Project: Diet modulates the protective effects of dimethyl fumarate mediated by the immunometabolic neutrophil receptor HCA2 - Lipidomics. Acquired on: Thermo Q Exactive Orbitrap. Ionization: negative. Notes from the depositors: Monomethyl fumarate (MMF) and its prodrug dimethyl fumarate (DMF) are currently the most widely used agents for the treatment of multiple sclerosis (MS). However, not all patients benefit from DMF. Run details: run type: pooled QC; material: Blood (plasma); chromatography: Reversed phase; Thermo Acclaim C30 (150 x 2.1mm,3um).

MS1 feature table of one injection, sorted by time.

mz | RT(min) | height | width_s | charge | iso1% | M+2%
656.588 | 13.91 | 6.1e4 | 10 | 1 | 47 | -
926.920 | 13.91 | 5.9e4 | 13 | 2 | 76 | -
905.674 | 13.91 | 5.5e4 | 10 | 1 | 54 | -
1024.660 | 13.91 | 4.4e4 | 9 | 1 | 55 | -
925.669 | 13.91 | 4.0e4 | 18 | 1 | 43 | -
962.722 | 13.91 | 4.0e4 | 10 | 1 | 47 | -
1808.834 | 13.91 | 3.3e4 | 11 | 1 | 92 | -
857.681 | 13.96 | 1.1e5 | 29 | 1 | 42 | -
1452.903 | 13.96 | 4.1e4 | 13 | 1 | 91 | 38
846.570 | 14.01 | 1.1e5 | 14 | 1 | 51 | 10
820.614 | 14.01 | 5.0e4 | 21 | 1 | 57 | -
828.599 | 14.04 | 1.4e5 | 11 | 1 | 50 | -
1500.923 | 14.04 | 9.7e4 | 13 | 1 | 75 | 39
788.587 | 14.04 | 8.4e4 | 16 | 1 | 46 | 21
849.676 | 14.04 | 7.9e4 | 14 | 1 | 48 | 15
914.558 | 14.04 | 5.5e4 | 14 | 1 | 68 | -
512.803 | 14.04 | 5.3e4 | 25 | - | - | -
1050.533 | 14.04 | 3.9e4 | 14 | 1 | 61 | -
896.586 | 14.04 | 3.1e4 | 11 | 1 | 56 | -
498.787 | 14.06 | 5.5e4 | 25 | - | - | -
982.546 | 14.06 | 5.3e4 | 14 | 1 | 51 | -
873.680 | 14.06 | 4.5e4 | 16 | 1 | 65 | -
864.618 | 14.06 | 3.9e4 | 16 | 1 | 48 | -
918.666 | 14.06 | 3.7e4 | 17 | 1 | 59 | -
766.581 | 14.09 | 6.5e4 | 12 | 1 | 48 | -
666.844 | 14.09 | 3.3e4 | 88 | - | - | -
816.663 | 14.12 | 3.4e5 | 11 | - | - | -
862.670 | 14.12 | 1.8e5 | 11 | 1 | 52 | 16
752.566 | 14.12 | 1.0e5 | 12 | 1 | 48 | -
852.639 | 14.12 | 7.6e4 | 11 | 1 | 52 | 41
930.658 | 14.12 | 6.3e4 | 11 | 1 | 56 | 22
1265.818 | 14.12 | 3.6e4 | 12 | 1 | 66 | 35
817.650 | 14.15 | 3.4e5 | 21 | 1 | 46 | 13
868.650 | 14.15 | 1.2e5 | 22 | 1 | 48 | 10
953.628 | 14.17 | 7.2e4 | 19 | 1 | 43 | 15
1157.593 | 14.17 | 3.4e4 | 21 | 1 | 46 | -
646.861 | 14.20 | 8.1e4 | 85 | - | - | -
757.627 | 14.20 | 5.6e4 | 21 | 1 | 49 | -
1089.604 | 14.20 | 4.1e4 | 24 | 1 | 49 | -
728.864 | 14.20 | 3.1e4 | 83 | - | - | -
673.880 | 14.20 | 3.1e4 | 81 | - | - | -
870.569 | 14.22 | 2.1e5 | 13 | 1 | 51 | 21
938.557 | 14.22 | 1.3e5 | 11 | 1 | 56 | -
914.617 | 14.22 | 1.0e5 | 19 | 1 | 53 | 21
1074.532 | 14.22 | 8.5e4 | 11 | 1 | 52 | -
812.587 | 14.22 | 7.9e4 | 13 | 1 | 49 | 16
1142.519 | 14.22 | 6.3e4 | 13 | 1 | 47 | 22
1050.593 | 14.22 | 5.7e4 | 21 | - | - | -
1021.617 | 14.22 | 5.2e4 | 21 | 1 | 52 | -
1210.506 | 14.22 | 5.0e4 | 13 | 1 | 52 | -
1118.581 | 14.22 | 4.9e4 | 18 | 1 | 63 | -
1278.493 | 14.22 | 3.7e4 | 11 | 1 | 61 | 34
1254.555 | 14.22 | 3.4e4 | 19 | 1 | 58 | -
1225.580 | 14.22 | 3.0e4 | 21 | 1 | 50 | -
1006.545 | 14.25 | 1.0e5 | 13 | 1 | 64 | -
982.605 | 14.25 | 7.5e4 | 19 | 1 | 55 | 20
869.686 | 14.25 | 4.3e4 | 17 | 1 | 52 | -
1193.798 | 14.25 | 3.6e4 | 11 | 1 | 57 | -
1020.622 | 14.25 | 3.0e4 | 18 | - | - | -
884.645 | 14.28 | 2.2e5 | 19 | 1 | 76 | -
786.607 | 14.28 | 5.5e4 | 18 | 1 | 37 | -
952.634 | 14.28 | 4.4e4 | 21 | - | - | -
838.602 | 14.31 | 3.2e5 | 13 | 1 | 54 | 17
840.663 | 14.31 | 2.1e5 | 13 | 1 | 57 | 16
892.650 | 14.31 | 1.8e5 | 20 | 1 | 61 | -
910.661 | 14.31 | 1.3e5 | 18 | - | - | -
794.657 | 14.31 | 1.1e5 | 12 | 1 | 49 | 15
906.590 | 14.31 | 7.7e4 | 13 | 1 | 54 | 17
908.647 | 14.31 | 7.1e4 | 17 | 1 | 56 | -
830.635 | 14.31 | 5.1e4 | 10 | 1 | 56 | -
974.578 | 14.31 | 4.2e4 | 13 | 1 | 60 | 27
1042.567 | 14.31 | 4.1e4 | 13 | 1 | 56 | -
1186.568 | 14.31 | 3.7e4 | 21 | - | - | -
1051.596 | 14.31 | 3.5e4 | 21 | - | - | -
872.690 | 14.33 | 3.9e5 | 12 | 1 | 56 | 17
826.684 | 14.33 | 2.7e5 | 10 | 1 | 53 | 14
940.678 | 14.33 | 9.4e4 | 12 | 1 | 56 | 20
578.873 | 14.33 | 8.3e4 | 85 | - | - | -
960.638 | 14.33 | 3.6e4 | 18 | 1 | 51 | -
1225.823 | 14.36 | 5.2e4 | 12 | 1 | 73 | 35
889.680 | 14.36 | 5.1e4 | 12 | 1 | 57 | -
864.662 | 14.36 | 4.2e4 | 12 | 1 | 61 | -
1179.820 | 14.36 | 3.6e4 | 12 | 1 | 61 | -
1008.666 | 14.36 | 3.3e4 | 10 | 1 | 58 | -
782.837 | 14.42 | 5.3e4 | 79 | - | - | -
384.937 | 14.42 | 3.9e4 | 98 | - | - | -
588.901 | 14.44 | 3.1e5 | 85 | 1 | 10 | 4
520.913 | 14.44 | 2.4e5 | 94 | - | - | -
656.890 | 14.44 | 2.1e5 | 87 | - | - | -
724.878 | 14.44 | 1.6e5 | 85 | 1 | 14 | -
848.585 | 14.44 | 1.3e5 | 12 | 1 | 52 | 13
602.917 | 14.44 | 1.3e5 | 87 | - | - | -
866.634 | 14.44 | 1.2e5 | 18 | 1 | 61 | -
792.866 | 14.44 | 1.1e5 | 79 | 1 | 13 | -
738.893 | 14.44 | 8.5e4 | 83 | 1 | 13 | -
916.574 | 14.44 | 7.2e4 | 12 | 1 | 53 | 17
860.854 | 14.44 | 6.7e4 | 42 | 1 | 19 | -
984.562 | 14.44 | 6.6e4 | 12 | 1 | 45 | 22
806.881 | 14.44 | 6.0e4 | 51 | - | - | -
1052.550 | 14.44 | 4.7e4 | 12 | 1 | 54 | -
